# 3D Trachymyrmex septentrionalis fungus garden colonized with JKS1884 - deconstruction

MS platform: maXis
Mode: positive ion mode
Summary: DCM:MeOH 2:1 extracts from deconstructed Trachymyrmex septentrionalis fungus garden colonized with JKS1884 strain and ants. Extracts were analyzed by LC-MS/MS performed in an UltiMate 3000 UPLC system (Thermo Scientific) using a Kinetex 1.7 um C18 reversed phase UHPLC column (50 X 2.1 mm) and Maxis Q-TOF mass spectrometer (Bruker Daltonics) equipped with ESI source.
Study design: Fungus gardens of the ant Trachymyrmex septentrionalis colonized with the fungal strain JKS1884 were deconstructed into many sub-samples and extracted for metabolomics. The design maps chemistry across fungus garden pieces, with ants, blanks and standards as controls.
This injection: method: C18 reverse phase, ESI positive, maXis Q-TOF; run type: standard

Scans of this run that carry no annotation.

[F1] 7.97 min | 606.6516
[140.0696]=41 [230.0576]=32 [283.2690]=33 [294.2940]=33 [296.3297]=55 [324.3322]=40 [326.3417]=33 [328.3750]=39 [352.3914]=38 [604.6551]=37 [606.6555]=999

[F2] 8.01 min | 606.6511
[95.0924]=59 [267.2724]=73 [268.2747]=66 [282.3167]=61 [296.3298]=84 [323.3288]=110 [324.3364]=68 [329.2429]=61 [334.9637]=59 [352.3857]=126 [590.6423]=86 [604.6301]=97 [604.6683]=98 [606.6548]=999

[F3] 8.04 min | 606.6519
[95.0841]=42 [133.1041]=58 [184.0705]=42 [229.1483]=58 [265.2526]=40 [267.2655]=53 [284.3311]=41 [296.3282]=73 [352.4022]=87 [356.3435]=53 [558.3403]=47 [606.6581]=999

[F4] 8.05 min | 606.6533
[149.0971]=48 [196.0521]=60 [235.1621]=42 [237.1838]=46 [265.2561]=42 [283.1625]=56 [295.2972]=41 [296.3378]=129 [323.3284]=129 [352.3925]=66 [604.3843]=41 [604.6330]=60 [604.6929]=80 [606.6558]=999

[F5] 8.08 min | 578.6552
[239.2367]=43 [270.3157]=76 [292.3006]=47 [296.3464]=65 [297.3351]=41 [299.3126]=38 [310.3263]=49 [326.3846]=48 [352.3918]=71 [413.4662]=42 [562.6302]=60 [576.6432]=55 [578.6547]=999

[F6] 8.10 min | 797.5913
[146.9820]=178 [184.0733]=999 [185.0790]=87 [603.5286]=55 [736.5424]=72 [749.5200]=42 [786.5927]=100 [786.6523]=48 [787.6027]=61

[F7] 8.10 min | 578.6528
[97.1014]=63 [128.1581]=59 [270.3145]=83 [295.3046]=125 [296.3279]=89 [300.3215]=53 [324.3607]=99 [352.3848]=79 [445.3317]=58 [562.6332]=63 [576.6431]=89 [576.6752]=133 [578.6524]=999

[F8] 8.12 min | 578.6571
[129.0921]=53 [184.0750]=53 [239.2395]=77 [240.2515]=54 [295.3012]=61 [296.3199]=61 [300.3181]=53 [324.3636]=89 [326.3778]=72 [327.3823]=54 [352.3953]=67 [533.2945]=51 [576.6492]=110 [578.6613]=999

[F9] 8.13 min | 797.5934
[146.9842]=113 [184.0739]=999 [749.5155]=56 [786.6066]=105 [787.5976]=40

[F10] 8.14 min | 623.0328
[289.9433]=86 [331.9540]=128 [351.9601]=101 [393.9702]=267 [413.9763]=194 [415.9729]=186 [455.9872]=207 [475.9939]=239 [477.9903]=377 [540.0065]=999 [541.0097]=109 [558.0178]=351 [620.7080]=120 [623.0343]=994

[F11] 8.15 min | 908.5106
[120.9703]=65 [146.9849]=73 [184.0764]=102 [283.0232]=75 [286.9936]=70 [288.9728]=64 [303.9786]=95 [305.9807]=999 [306.9850]=214 [307.9693]=64 [592.6745]=73 [604.5319]=79 [774.5399]=84 [908.5028]=245

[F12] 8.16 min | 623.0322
[331.9543]=111 [351.9597]=82 [393.9706]=253 [413.9757]=192 [415.9736]=162 [455.9877]=220 [457.9813]=78 [475.9929]=269 [477.9889]=426 [540.0061]=999 [541.0085]=140 [558.0153]=321 [620.7034]=121 [623.0329]=883

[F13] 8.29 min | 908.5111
[104.1076]=57 [184.0704]=109 [283.0211]=57 [286.9899]=76 [303.9860]=58 [305.9798]=999 [306.9798]=232 [307.9827]=70 [628.2678]=42 [774.5335]=65 [908.5109]=173

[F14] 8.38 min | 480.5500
[173.2156]=15 [200.2047]=13 [281.8223]=21 [284.3364]=13 [309.1096]=13 [328.3594]=24 [371.8159]=17 [382.2610]=14 [480.5482]=999

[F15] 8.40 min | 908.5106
[104.1083]=53 [283.0157]=68 [286.9970]=69 [305.9795]=999 [306.9792]=123 [307.9817]=64 [908.4982]=141

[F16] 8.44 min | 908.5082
[283.0160]=71 [286.9882]=66 [303.9828]=99 [305.9795]=999 [306.9789]=185 [908.5156]=162

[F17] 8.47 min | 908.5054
[305.9795]=999 [306.9810]=147 [307.9821]=47 [908.5097]=122

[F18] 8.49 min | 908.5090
[102.0928]=42 [283.0181]=75 [303.9872]=117 [305.9786]=999 [306.9816]=208 [908.5136]=188

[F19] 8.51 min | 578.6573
[239.2405]=57 [263.1297]=37 [267.2664]=50 [268.3055]=33 [270.3191]=40 [296.3260]=85 [310.3529]=41 [323.3304]=45 [324.3580]=33 [326.3586]=35 [328.3822]=29 [352.3996]=31 [576.6382]=138 [578.6569]=999

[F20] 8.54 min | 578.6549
[95.0919]=45 [267.2721]=67 [268.3015]=53 [270.3124]=35 [296.3282]=79 [300.3271]=50 [326.3937]=31 [327.3809]=34 [340.4030]=37 [352.3913]=38 [425.4354]=27 [562.6218]=43 [576.6465]=134 [578.6551]=999

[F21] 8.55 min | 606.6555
[95.0848]=34 [267.2730]=188 [282.2720]=30 [284.3357]=36 [296.3309]=69 [300.3230]=78 [323.3275]=90 [326.3637]=32 [340.3951]=49 [352.3935]=82 [590.6558]=57 [604.4089]=36 [604.6672]=76 [606.6547]=999

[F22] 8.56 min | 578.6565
[121.0970]=28 [267.2385]=28 [267.2671]=34 [268.2987]=52 [270.3119]=33 [295.3055]=35 [296.3063]=52 [296.3304]=57 [324.3521]=38 [326.3820]=62 [352.3915]=50 [535.2422]=28 [576.6443]=157 [578.6560]=999

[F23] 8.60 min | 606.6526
[95.0866]=56 [197.1859]=37 [267.2629]=51 [270.3226]=39 [296.3324]=70 [323.3382]=37 [338.3778]=27 [352.3929]=77 [353.4051]=29 [422.4962]=28 [590.6685]=46 [603.4160]=32 [604.6631]=36 [606.6534]=999

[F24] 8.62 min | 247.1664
[124.0883]=999 [125.0923]=147 [148.0872]=147 [159.1471]=60 [203.1162]=55 [231.1425]=57

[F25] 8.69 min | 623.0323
[331.9529]=144 [351.9589]=111 [393.9695]=271 [413.9764]=184 [415.9702]=194 [455.9843]=211 [457.9814]=80 [475.9935]=281 [477.9896]=486 [540.0065]=999 [541.0052]=118 [558.0153]=342 [620.7051]=247 [623.0317]=907

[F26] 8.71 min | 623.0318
[331.9543]=135 [351.9610]=77 [393.9685]=232 [413.9745]=162 [415.9703]=126 [455.9863]=193 [457.9815]=78 [475.9927]=224 [477.9873]=351 [540.0049]=999 [541.0082]=118 [558.0166]=330 [620.7063]=257 [623.0305]=840

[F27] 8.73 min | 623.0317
[331.9510]=107 [351.9572]=85 [393.9712]=226 [413.9759]=153 [415.9725]=135 [455.9856]=232 [457.9848]=75 [475.9925]=255 [477.9890]=380 [540.0066]=999 [541.0077]=120 [558.0171]=310 [620.7051]=214 [623.0329]=908

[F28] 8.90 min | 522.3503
[208.1908]=231 [208.9165]=206 [268.2991]=999 [269.3063]=181 [270.3126]=255 [282.3124]=437 [296.3291]=713 [298.3399]=212 [312.3643]=215 [328.3532]=421 [352.3961]=341 [475.3960]=187 [495.8292]=356 [520.5795]=922

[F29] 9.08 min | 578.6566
[239.2361]=28 [268.2975]=32 [270.3115]=92 [282.3193]=28 [296.3350]=61 [300.3225]=106 [326.3808]=32 [328.3525]=33 [352.3907]=34 [353.3975]=36 [562.6230]=45 [575.6496]=31 [576.6450]=177 [578.6563]=999

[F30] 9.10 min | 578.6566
[239.2402]=55 [268.3024]=49 [270.3153]=76 [284.2860]=35 [300.3253]=132 [324.3566]=65 [326.3772]=76 [328.3665]=42 [340.3893]=46 [352.3942]=39 [562.6232]=57 [576.5840]=46 [576.6470]=105 [578.6561]=999
